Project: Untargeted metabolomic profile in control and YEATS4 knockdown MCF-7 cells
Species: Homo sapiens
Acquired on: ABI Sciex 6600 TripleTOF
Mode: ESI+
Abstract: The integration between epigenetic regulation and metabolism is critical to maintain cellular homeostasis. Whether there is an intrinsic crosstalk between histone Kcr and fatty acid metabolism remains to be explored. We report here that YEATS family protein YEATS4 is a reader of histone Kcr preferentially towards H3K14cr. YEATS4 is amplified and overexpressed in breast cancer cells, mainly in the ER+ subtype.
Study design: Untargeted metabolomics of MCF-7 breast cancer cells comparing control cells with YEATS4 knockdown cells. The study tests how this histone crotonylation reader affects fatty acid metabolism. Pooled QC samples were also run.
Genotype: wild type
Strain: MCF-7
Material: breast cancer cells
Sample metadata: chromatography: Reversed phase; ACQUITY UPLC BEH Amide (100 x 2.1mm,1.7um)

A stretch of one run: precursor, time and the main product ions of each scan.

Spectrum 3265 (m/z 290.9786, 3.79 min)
Vs (above 70% of base peak): 159.0348
S (30-70%): 54.9272, 60.0536, 60.9927, 98.9738, 112.9242, 154.9374, 161.0706, 181.1062, 196.9527, 197.0710, 198.9636, 200.0375, 203.9223, 214.9653, 218.9459, 225.8156, 245.1653

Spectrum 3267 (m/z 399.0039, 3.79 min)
Vs (above 70% of base peak): 266.9518, 317.0041, 338.9814
S (30-70%): 236.9461, 244.9739, 256.9802, 308.9660, 340.9326
M (10-30%): 85.1006, 150.9763, 194.9343, 226.9638, 238.9557, 254.9521, 278.9528, 280.9680, 284.9680, 294.9492

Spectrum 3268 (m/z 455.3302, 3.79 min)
Vs (above 70% of base peak): 294.2859
M (10-30%): 64.0326, 67.0544, 88.0426, 116.0428, 134.0473, 173.0630, 256.9757, 262.9850, 265.2690, 266.9518, 272.8926, 284.9727, 302.3640, 321.7534, 322.2830, 338.9375, 339.3360

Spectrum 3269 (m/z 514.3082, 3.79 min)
Vs (above 70% of base peak): 268.1771, 339.2558, 367.2519
S (30-70%): 112.0522, 155.0844, 185.1742, 213.1723, 225.1572, 240.1825, 288.9437, 294.2931, 338.9711, 368.9803, 374.1082, 377.8388, 391.9661, 405.3023, 449.1003

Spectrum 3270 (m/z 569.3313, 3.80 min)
Vs (above 70% of base peak): 407.2682
S (30-70%): 106.9975, 121.9539, 155.0249, 212.0575, 229.8844, 253.2495, 327.3080, 339.2454, 357.0119, 437.3102, 464.9268, 477.9255, 481.9742, 514.3217, 551.3174, 553.6561, 554.0464

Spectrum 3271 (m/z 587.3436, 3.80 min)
Vs (above 70% of base peak): 327.3004
S (30-70%): 333.4052, 466.9745
M (10-30%): 117.1354, 253.2562, 323.1389, 389.2247, 394.9294, 407.2767, 442.3089, 454.9746, 455.7153, 496.6815, 516.2805, 521.2580, 527.9501, 535.7773, 569.3308

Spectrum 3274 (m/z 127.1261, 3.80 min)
Vs (above 70% of base peak): 43.0297, 68.0512, 85.0733
S (30-70%): 41.0407, 110.0735
M (10-30%): 42.0225, 43.9490, 44.0506, 45.0468, 46.9858, 48.0446, 52.0181, 53.0377, 57.0449, 58.0674, 59.0255, 81.0467, 113.9840

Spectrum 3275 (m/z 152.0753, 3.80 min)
Vs (above 70% of base peak): 107.0774
M (10-30%): 106.0662, 134.0618, 135.0318
W (below 10%): 43.0287, 55.0543, 64.0022, 68.0477, 77.0412, 78.0349, 79.0550, 81.0366, 82.0429, 84.0678, 92.0552, 108.0569, 110.0381, 124.0799

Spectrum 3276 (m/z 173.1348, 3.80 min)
Vs (above 70% of base peak): 69.0705, 86.0978
S (30-70%): 42.0343, 59.0622
M (10-30%): 44.0497, 127.1260
W (below 10%): 41.0407, 45.0355, 55.0564, 58.0653, 73.0699, 110.1030, 112.9271

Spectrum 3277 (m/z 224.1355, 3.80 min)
Vs (above 70% of base peak): 69.0717, 86.1004, 100.9719, 127.1260, 136.0692, 206.1236
S (30-70%): 57.0704, 98.9779, 99.9829, 132.0856, 177.0851, 201.0305
M (10-30%): 45.0261, 59.0601, 70.0528, 108.0423, 110.0189, 111.0073

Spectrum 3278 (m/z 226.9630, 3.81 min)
Vs (above 70% of base peak): 70.0669
S (30-70%): 72.0834, 79.8970, 112.0745, 112.9241, 114.0950, 154.9391
M (10-30%): 55.0564, 84.9969, 98.1032, 103.0128, 103.9764, 125.0996, 126.0350, 128.1151, 136.0544, 138.9366, 157.1317

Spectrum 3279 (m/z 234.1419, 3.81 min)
Vs (above 70% of base peak): 155.0773
S (30-70%): 45.0327, 83.0504, 111.0488, 191.1637
M (10-30%): 55.0564, 60.9653, 70.0681, 72.0822, 93.9935, 96.0704, 97.8903, 101.0580, 127.0769, 150.1296, 173.0907, 199.0587, 217.1176

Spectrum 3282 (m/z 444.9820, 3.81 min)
Vs (above 70% of base peak): 312.9359
S (30-70%): 59.0611, 147.0699, 203.8259, 214.9590, 236.9438, 279.1099, 282.9218, 286.9785, 330.9487, 341.0259, 354.9408, 384.9554
M (10-30%): 140.1452, 178.1752, 198.9695, 259.0298, 259.9919

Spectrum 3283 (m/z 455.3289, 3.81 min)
Vs (above 70% of base peak): 294.2905
S (30-70%): 134.0521, 322.2930
M (10-30%): 74.0221, 74.9183, 109.1054, 116.0367, 119.9738, 121.1064, 151.8721, 173.0204, 191.0743, 227.9833, 256.9733, 265.2690, 305.0089, 312.9484, 322.8937

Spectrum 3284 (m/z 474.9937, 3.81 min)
Vs (above 70% of base peak): 342.9491
S (30-70%): 270.9204, 354.9488, 414.9846
M (10-30%): 42.0608, 131.8499, 143.9540, 157.0876, 166.8177, 167.1301, 173.0500, 228.9115, 242.0417, 254.9767, 256.9237, 357.0542, 384.9719, 457.2375

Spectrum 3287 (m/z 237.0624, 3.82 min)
Vs (above 70% of base peak): 125.0744
S (30-70%): 84.0459
M (10-30%): 56.0536, 107.0599, 108.0510, 126.0255, 137.0299
W (below 10%): 56.9314, 67.0578, 68.0535, 80.0553, 82.0162, 83.0504, 86.0157, 94.8702, 98.9793, 123.0006, 124.0126

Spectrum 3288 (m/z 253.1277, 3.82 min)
Vs (above 70% of base peak): 120.0893, 128.9867
S (30-70%): 56.9664, 60.0459, 100.9945, 131.0523, 144.0872, 166.0943
M (10-30%): 41.9096, 70.0681, 83.0542, 98.1032, 98.9793, 102.0040, 108.0379, 110.0764, 124.1206, 125.0446

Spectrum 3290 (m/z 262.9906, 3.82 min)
Vs (above 70% of base peak): 98.9737, 232.0907
S (30-70%): 54.0299, 57.9935, 78.9863, 80.0490, 82.0264, 83.0004, 97.0661, 98.0990, 101.0156, 104.9949, 116.0730, 118.9447, 119.0735, 120.0862, 222.0783, 245.1718

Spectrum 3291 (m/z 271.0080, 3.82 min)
Vs (above 70% of base peak): 128.9915, 152.0765
S (30-70%): 100.9945, 134.0635
M (10-30%): 56.9685, 98.9821, 149.0759, 150.0590, 163.0923, 166.0834, 175.0971, 176.1083, 198.9834, 219.0831
W (below 10%): 110.9792, 117.0258, 138.9598, 162.0816

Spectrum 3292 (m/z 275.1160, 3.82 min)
Vs (above 70% of base peak): 98.9793, 116.0715, 152.0817, 184.9466
S (30-70%): 70.0681, 104.0538, 128.9931, 155.0388, 176.1027, 196.1901
M (10-30%): 56.0547, 61.0179, 100.9945, 102.0579, 104.9777, 106.9407, 112.9301, 125.0760

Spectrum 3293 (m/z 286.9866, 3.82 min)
Vs (above 70% of base peak): 154.9338, 214.9631
S (30-70%): 196.9526, 198.9675
M (10-30%): 73.0531, 98.9765, 112.9271, 116.0745, 172.9520, 226.9531
W (below 10%): 59.9958, 100.0701, 122.0749, 123.0832, 136.0446, 152.0557, 155.0633, 156.9644

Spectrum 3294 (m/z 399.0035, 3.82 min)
Vs (above 70% of base peak): 266.9609, 316.9914, 338.9787
S (30-70%): 154.9391, 214.9652, 226.9680, 244.9782, 308.9757, 312.9235, 340.9299
M (10-30%): 70.0657, 198.9655, 236.9503, 238.9578, 256.9868, 278.9503, 280.9843, 284.9655

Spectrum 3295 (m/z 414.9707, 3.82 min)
Vs (above 70% of base peak): 256.9733
S (30-70%): 270.9181, 282.9289, 317.0039
M (10-30%): 59.0493, 72.0130, 100.0743, 197.0078, 266.9471, 268.9278, 278.9714, 280.1016, 283.1298, 301.0091, 308.9683, 324.9932, 326.9596, 338.9632

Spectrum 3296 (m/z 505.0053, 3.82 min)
Vs (above 70% of base peak): 444.9817
S (30-70%): 354.9541, 384.9636
M (10-30%): 127.0547, 156.0694, 235.9735, 275.7205, 305.7383, 312.9334, 333.9750, 342.9595, 372.9564, 383.9550, 390.9621, 402.9769, 414.9789, 418.7176, 462.9832

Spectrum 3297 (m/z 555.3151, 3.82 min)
Vs (above 70% of base peak): 313.2816
S (30-70%): 155.0160
M (10-30%): 83.0875, 98.9863, 239.2511, 317.0665, 393.2664
W (below 10%): 67.0566, 81.0708, 85.1018, 95.0853, 99.1206, 111.1199, 123.1159, 127.0420, 221.2330, 299.0714, 401.3141

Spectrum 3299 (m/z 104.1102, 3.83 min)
Vs (above 70% of base peak): 58.0673, 60.0840
M (10-30%): 44.0506, 45.0354, 59.0751, 104.1111
W (below 10%): 42.0279, 46.9039, 50.9151, 57.8940, 59.9511, 61.0915, 64.0011, 71.0810, 77.0461, 82.8800, 86.9933, 93.1098

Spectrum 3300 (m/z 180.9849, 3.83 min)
Vs (above 70% of base peak): 98.9792
W (below 10%): 54.9865, 71.9533

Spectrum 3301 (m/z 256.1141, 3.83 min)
Vs (above 70% of base peak): 98.9792
W (below 10%): 54.9865, 56.9695, 60.9586, 71.9533, 82.0671, 104.9934, 116.9923, 132.9834, 154.9389, 196.9583

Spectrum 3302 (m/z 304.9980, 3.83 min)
Vs (above 70% of base peak): 144.0702
S (30-70%): 62.9932, 69.0681, 88.9097, 92.0564, 98.9778, 102.0891, 154.9319, 172.0014, 175.9422, 181.9371, 185.9800, 196.9662, 198.9693, 203.2102, 214.9671, 216.8007, 287.1996

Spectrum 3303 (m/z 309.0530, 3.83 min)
Vs (above 70% of base peak): 59.0611
M (10-30%): 176.9821, 194.9301, 227.0207
W (below 10%): 42.0352, 44.0058, 57.0746, 103.0626, 128.9946, 150.9882, 166.0959, 171.0130, 188.0710, 197.2425, 214.9609, 236.9414, 268.0732, 281.3187

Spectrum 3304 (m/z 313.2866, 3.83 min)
Vs (above 70% of base peak): 57.0714, 168.9681, 199.9895
S (30-70%): 45.0439, 45.9702, 81.0732, 91.0573, 98.9568, 121.0382, 123.0784, 137.0100, 161.9330, 165.0633, 175.9422, 179.0597, 212.0736, 212.9689, 216.9870

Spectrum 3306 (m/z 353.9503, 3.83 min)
Vs (above 70% of base peak): 285.9078
S (30-70%): 59.0600, 256.9708
M (10-30%): 136.0658, 150.0606, 152.0746, 198.9852, 199.9836, 207.0910, 211.9529, 245.9269, 272.0061, 294.0034, 312.9207, 313.0674, 313.9184, 340.9374, 341.9190

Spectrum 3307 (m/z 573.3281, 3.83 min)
Vs (above 70% of base peak): 313.2863
M (10-30%): 155.0141, 317.0787, 393.2604, 555.3001
W (below 10%): 98.9638, 215.7570, 218.1063, 219.0101, 239.2509, 283.1343, 306.2911, 311.2623, 312.3169, 314.2896, 335.0800, 349.7279, 401.3053

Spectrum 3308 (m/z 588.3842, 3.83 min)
Vs (above 70% of base peak): 311.2722, 313.2888
S (30-70%): 216.1101, 237.2292, 268.2365, 303.1412, 354.2842, 465.3232
M (10-30%): 101.0735, 155.0176, 234.1203, 240.2388, 286.1051, 304.1281, 314.2896, 355.2663, 435.9324, 466.9526

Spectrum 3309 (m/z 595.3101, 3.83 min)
Vs (above 70% of base peak): 595.3027
S (30-70%): 444.9872, 474.9891
M (10-30%): 132.9478, 171.1877, 215.0639, 215.8189, 296.2318, 311.2598, 377.2785, 378.4012, 379.7365, 380.6518, 380.8766, 415.2219, 484.4666, 533.5733, 578.1530

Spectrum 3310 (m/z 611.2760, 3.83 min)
Vs (above 70% of base peak): 611.2673
S (30-70%): 221.0969, 355.0862, 356.0905, 474.9830, 595.3096
M (10-30%): 147.0697, 222.0886, 257.8976, 279.1496, 281.0642, 282.0546, 315.0873, 373.0375, 415.4367, 424.9345, 464.0206, 488.9685

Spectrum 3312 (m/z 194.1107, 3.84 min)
Vs (above 70% of base peak): 149.0465
S (30-70%): 44.0506, 51.9208, 53.0417, 58.8981, 59.0503, 65.0407, 67.9955, 70.0680, 71.0158, 72.9570, 74.8891, 78.0212, 80.0527, 82.0454, 86.9357, 88.0768, 177.0344

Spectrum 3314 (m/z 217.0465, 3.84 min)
Vs (above 70% of base peak): 98.9764
M (10-30%): 45.0354, 54.9844, 71.9533, 76.9326, 83.0516, 84.0458, 101.0608, 130.0502, 155.0771, 173.0813
W (below 10%): 74.9365, 96.8598, 98.0655, 111.0472, 113.0585, 116.9877, 144.9521

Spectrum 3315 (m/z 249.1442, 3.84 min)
Vs (above 70% of base peak): 98.9778
S (30-70%): 100.9887, 103.0555, 106.9668, 128.9866, 158.9371
M (10-30%): 46.0150, 55.0345, 60.0611, 84.0446, 107.0715, 115.1466, 121.0722, 131.0602, 177.0606, 190.1506, 195.1009, 204.0685

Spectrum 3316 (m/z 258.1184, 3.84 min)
Vs (above 70% of base peak): 126.0680
S (30-70%): 98.9778
M (10-30%): 155.0316

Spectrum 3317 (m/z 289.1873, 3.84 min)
Vs (above 70% of base peak): 57.0343, 98.9764, 100.0419, 126.0696
S (30-70%): 154.9372, 216.9580
M (10-30%): 46.0655, 60.0851, 85.0629, 138.0632, 146.9351, 147.0817, 150.1535, 156.0781, 184.9942, 195.8416, 198.9634, 272.1892

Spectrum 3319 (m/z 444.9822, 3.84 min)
Vs (above 70% of base peak): 312.9307
M (10-30%): 59.0622, 214.9629, 286.9853, 330.9407, 384.9577
W (below 10%): 206.0044, 226.9550, 236.9393, 256.9573, 296.9579, 304.9791, 308.9433, 324.9903, 336.9116, 341.9502, 344.0115, 354.3609

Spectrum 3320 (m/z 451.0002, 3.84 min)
Vs (above 70% of base peak): 308.9656
S (30-70%): 59.0600, 78.0163, 117.8619, 121.8575, 123.9687, 135.0104, 232.9798, 236.9393, 273.9333, 286.9472, 301.9580, 312.9506, 318.8981, 322.0883, 360.9736, 368.9906, 390.9756

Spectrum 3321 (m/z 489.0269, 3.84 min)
Vs (above 70% of base peak): 429.0001
S (30-70%): 338.9706
M (10-30%): 136.0625, 148.0873, 170.0752, 172.8521, 256.9325, 276.8345, 296.9652, 302.7180, 306.9433, 308.9606, 321.8235, 326.9746, 340.6961, 340.9244, 356.9636, 368.9960

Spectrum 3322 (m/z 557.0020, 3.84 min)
Vs (above 70% of base peak): 436.9424
S (30-70%): 496.9627
M (10-30%): 338.9603, 339.8328, 359.2907, 360.9709, 364.9147, 365.0677, 366.0888, 394.9149, 414.9384, 429.0262, 430.9263, 454.9620, 466.9557, 489.3166, 494.8503, 530.7527

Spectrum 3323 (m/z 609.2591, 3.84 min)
Vs (above 70% of base peak): 609.2502
M (10-30%): 145.0469, 258.9956, 317.8073, 325.7559, 383.1180, 383.4344, 429.2097, 433.2224, 436.9336, 458.9998, 459.7799, 504.9365, 506.9533, 508.0044, 548.9367, 585.0569, 589.6311

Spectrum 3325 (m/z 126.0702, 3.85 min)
Vs (above 70% of base peak): 81.0479
S (30-70%): 41.0074, 51.0576, 68.9911, 85.0020, 108.0436, 109.0481, 113.0092, 113.9538, 126.0712
M (10-30%): 42.0352, 43.0379, 49.0443, 56.0515, 60.0350, 61.9413, 62.9463, 66.9979

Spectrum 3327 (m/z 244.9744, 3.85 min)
Vs (above 70% of base peak): 85.0292
S (30-70%): 86.0339, 102.9713, 142.0364
M (10-30%): 70.0668, 102.0394, 112.0521, 112.9285, 113.0570, 114.0409, 154.9337, 172.9464
W (below 10%): 44.0506, 58.9995, 80.0527, 83.0541, 84.0523, 98.9792

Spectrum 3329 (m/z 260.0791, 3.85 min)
Vs (above 70% of base peak): 98.9778

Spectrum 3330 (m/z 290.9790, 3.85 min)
Vs (above 70% of base peak): 98.9820, 159.0328
M (10-30%): 46.9106, 56.9600, 98.0627, 102.9699, 116.9209, 128.9898, 152.0365, 156.9537, 184.9522, 189.0611, 196.9939, 200.9427, 202.9478, 211.2006, 220.1618, 274.2032

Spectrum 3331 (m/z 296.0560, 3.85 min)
Vs (above 70% of base peak): 46.0655
S (30-70%): 223.9796
M (10-30%): 59.0535, 89.0528, 107.0584, 132.0451, 153.0085, 180.0540, 183.0059, 196.0088, 196.1722, 196.9248, 197.0550, 198.8444, 219.0226, 232.0862, 233.1601, 250.9931

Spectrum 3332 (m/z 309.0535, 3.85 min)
Vs (above 70% of base peak): 59.0611
M (10-30%): 194.9282, 227.0101, 236.9414
W (below 10%): 42.0388, 46.0684, 60.0143, 98.9876, 122.0764, 124.0861, 134.0487, 136.0953, 142.0347, 152.9302, 169.0577, 170.0715, 176.8905, 183.0040

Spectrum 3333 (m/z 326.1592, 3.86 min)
Vs (above 70% of base peak): 194.1089
W (below 10%): 59.0503

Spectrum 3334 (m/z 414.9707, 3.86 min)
Vs (above 70% of base peak): 256.9686
S (30-70%): 98.9792, 194.1147, 342.9462, 356.9769
M (10-30%): 119.0933, 147.8343, 214.9733, 252.9697, 270.9386, 280.1155, 282.9192, 288.9099, 306.9457, 313.0823, 324.9802, 338.9732, 353.0103

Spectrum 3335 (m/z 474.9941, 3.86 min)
Vs (above 70% of base peak): 342.9540, 414.9814
S (30-70%): 256.9731, 288.9290, 353.0182, 354.9590, 384.9633
M (10-30%): 65.0589, 140.0169, 167.0863, 229.8969, 252.9809, 270.9317, 279.2740, 326.9593, 360.9389, 363.4209, 363.7746

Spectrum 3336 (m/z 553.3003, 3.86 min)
Vs (above 70% of base peak): 155.0211, 237.2271, 311.2598
S (30-70%): 83.0849, 121.1047, 219.2160, 313.1818, 317.0887, 355.0835, 379.2848, 384.9495, 399.2724, 430.9992, 432.9914, 518.6648
M (10-30%): 350.1354, 352.0630, 353.9430

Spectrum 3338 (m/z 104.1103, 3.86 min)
Vs (above 70% of base peak): 58.0663, 60.0829
S (30-70%): 45.0354
M (10-30%): 44.0506
W (below 10%): 41.9551, 43.0223, 44.8997, 48.9705, 51.0104, 53.0161, 57.8918, 59.0762, 68.9199, 70.0680, 70.9188, 79.9660, 81.9347, 82.0352

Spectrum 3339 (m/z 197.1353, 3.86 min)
Vs (above 70% of base peak): 151.1264
M (10-30%): 56.9653, 82.0632, 84.0123, 152.0625, 197.1339
W (below 10%): 40.9894, 42.0370, 55.0543, 58.0673, 59.0741, 63.8909, 67.0554, 69.0027, 72.9378, 110.0645, 114.9477, 125.0005

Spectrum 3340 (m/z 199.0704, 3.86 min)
Vs (above 70% of base peak): 98.9778
S (30-70%): 69.0354, 81.0365, 126.9659, 151.1298
M (10-30%): 41.0398, 43.0195, 45.0345, 53.0386, 54.9876, 56.9695, 57.9336, 83.0029, 85.9439, 97.0010, 99.9800, 144.9606, 181.1362

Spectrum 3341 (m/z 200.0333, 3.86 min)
Vs (above 70% of base peak): 98.9778, 154.0463
S (30-70%): 118.0679, 119.0764
M (10-30%): 91.0573
W (below 10%): 54.9855, 117.0607, 141.0148

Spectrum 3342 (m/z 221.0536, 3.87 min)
Vs (above 70% of base peak): 98.9792, 154.0463
M (10-30%): 62.9843, 71.9533, 118.0695, 119.0764, 186.0816
W (below 10%): 54.9688, 59.0373, 137.1153, 138.9812, 140.9931, 141.8656, 147.0561, 158.0843, 178.1413, 189.1074, 211.8035

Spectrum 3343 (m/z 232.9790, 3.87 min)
Vs (above 70% of base peak): 74.0631
S (30-70%): 56.0494, 57.0364, 83.0016, 86.1004, 127.0293, 143.0246, 160.9562
M (10-30%): 44.0506, 45.0364, 81.0555, 84.0510, 85.0318, 91.0560, 98.9834, 101.0763, 118.9415, 132.8749

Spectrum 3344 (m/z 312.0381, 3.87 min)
Vs (above 70% of base peak): 198.9832
M (10-30%): 89.0608, 216.9953, 271.0034
W (below 10%): 73.0338, 74.0643, 98.9750, 149.0294, 152.8903, 156.9625, 180.0596, 180.9679, 182.9945, 183.9692, 207.0385, 209.0717, 227.0779, 241.0455

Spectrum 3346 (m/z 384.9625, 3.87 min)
Vs (above 70% of base peak): 256.9798
S (30-70%): 295.2071, 308.9705, 312.9282
M (10-30%): 56.9674, 59.0622, 98.9764, 114.8573, 236.9436, 240.9996, 252.9786, 261.8464, 262.8708, 266.9445, 270.9225, 274.9810, 324.9979, 340.9192

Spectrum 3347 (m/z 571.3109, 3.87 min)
Vs (above 70% of base peak): 311.2697, 450.9869
S (30-70%): 116.0033, 182.8387, 317.0412, 350.6826, 351.0090, 352.0999, 355.0835, 357.3354, 359.2588, 359.7544, 385.2749, 396.2789, 407.8947, 455.3458, 468.9835, 527.3715

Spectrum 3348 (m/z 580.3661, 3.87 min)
Vs (above 70% of base peak): 179.0540, 271.2649
S (30-70%): 162.0314, 206.1456, 214.9939, 228.9836, 233.0699, 255.8906, 308.1115, 349.3049, 366.3739, 367.8307, 368.9825, 451.3003, 465.9874, 506.2353, 540.7849, 544.3333

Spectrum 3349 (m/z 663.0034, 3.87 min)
Vs (above 70% of base peak): 542.9636, 602.9669
S (30-70%): 147.1635, 172.9796, 266.3318, 329.8882, 332.3791, 387.0009, 427.5081, 435.6772, 495.2786, 538.9399, 541.0071, 551.3529, 558.9224, 560.9776, 572.9641, 607.3957

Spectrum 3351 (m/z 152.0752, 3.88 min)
Vs (above 70% of base peak): 107.0758
M (10-30%): 92.0510, 106.0704, 134.0633, 135.0333
W (below 10%): 45.9187, 48.0368, 48.9833, 49.9798, 50.9231, 58.0256, 79.0562, 80.0489, 90.0343, 108.0860, 110.0394, 117.0485, 124.0829

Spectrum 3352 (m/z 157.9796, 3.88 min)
Vs (above 70% of base peak): 98.9820
S (30-70%): 54.9865, 56.0504, 57.9378, 70.0656, 71.9557, 72.0821, 84.0806
M (10-30%): 41.0434, 43.0573, 44.0506, 46.0293, 48.9076, 56.9653, 58.0663, 67.0566, 99.9828, 145.1552

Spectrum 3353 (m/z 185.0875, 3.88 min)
Vs (above 70% of base peak): 102.9713
S (30-70%): 112.0089
M (10-30%): 58.9790, 82.9991, 84.0020
W (below 10%): 43.9564, 70.0633, 72.0857, 75.9472, 85.0292, 101.0113, 102.0166, 111.0101, 112.9255, 125.9607, 167.0717, 181.0019, 185.0841

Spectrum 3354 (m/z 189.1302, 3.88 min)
Vs (above 70% of base peak): 98.9778
S (30-70%): 69.0716, 84.0832, 86.1016, 106.9697
M (10-30%): 43.0582, 44.0478, 54.9876, 56.9674, 59.0611, 62.9776, 70.0304, 71.9533, 73.0290, 75.0582, 87.0602, 102.9727, 120.0845

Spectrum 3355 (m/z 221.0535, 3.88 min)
Vs (above 70% of base peak): 61.0124, 158.0595, 189.1035
S (30-70%): 59.0460, 72.0798, 99.0449, 102.9685, 120.0183, 130.0678, 131.0779, 138.9762, 157.0822, 159.0718, 166.9519, 167.9812, 175.0876, 176.0913, 201.0363

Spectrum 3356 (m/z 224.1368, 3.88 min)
Vs (above 70% of base peak): 136.0641
S (30-70%): 46.0664, 91.0559, 100.9816, 165.1409
M (10-30%): 61.9358, 102.0905, 108.0436, 119.0565, 122.0360, 137.0676, 145.0536, 150.0657, 162.0921, 164.1095, 166.8375, 167.9958, 188.1153

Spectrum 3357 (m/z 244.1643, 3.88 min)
Vs (above 70% of base peak): 85.0305
M (10-30%): 112.0535
W (below 10%): 83.0503, 101.0607
